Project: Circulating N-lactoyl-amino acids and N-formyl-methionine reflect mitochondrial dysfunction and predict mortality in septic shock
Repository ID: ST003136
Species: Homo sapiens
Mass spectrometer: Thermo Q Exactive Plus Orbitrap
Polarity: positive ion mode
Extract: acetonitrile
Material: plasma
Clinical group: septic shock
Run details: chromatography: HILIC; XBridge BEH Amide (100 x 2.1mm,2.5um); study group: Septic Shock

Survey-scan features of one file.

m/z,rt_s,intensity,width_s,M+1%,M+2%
122.027,429,4.6e4,20,-,-
80.523,429,4.1e4,14,-,-
255.118,429,3.0e4,24,-,-
204.134,430,4.8e5,10,9,-
255.047,430,5.4e4,20,-,-
263.056,430,5.0e4,61,-,-
320.035,430,4.7e4,24,-,-
225.124,430,3.6e4,6,-,-
260.074,430,3.3e4,38,-,-
74.024,430,3.1e4,14,-,-
82.053,430,2.8e4,89,-,-
210.099,430,2.8e4,10,-,-
120.011,432,1.2e5,26,-,-
223.075,432,9.4e4,14,-,-
226.116,432,8.8e4,15,-,-
735.713,432,6.8e4,11,94,-
280.984,432,4.9e4,20,-,-
80.579,432,3.3e4,11,-,-
196.010,433,6.3e5,18,-,-
90.055,433,1.9e5,37,-,-
182.081,433,1.7e5,24,-,-
106.050,433,1.7e5,22,-,-
132.102,433,1.2e5,39,-,-
302.135,433,9.1e4,13,-,-
76.039,433,8.5e4,25,-,-
281.049,433,7.1e4,38,-,-
177.999,433,6.4e4,20,-,-
198.006,433,5.4e4,18,-,-
289.071,433,4.9e4,62,-,-
288.088,433,4.4e4,62,-,-
242.090,433,4.1e4,15,-,-
243.036,433,3.7e4,19,-,-
109.060,434,4.4e5,22,-,-
120.066,434,4.3e5,23,-,-
93.065,434,3.7e5,32,-,-
209.096,434,3.4e5,18,-,-
133.061,434,3.1e5,23,7,-
178.059,434,8.3e4,32,-,-
136.076,434,5.9e4,64,-,-
155.043,434,5.6e4,52,-,-
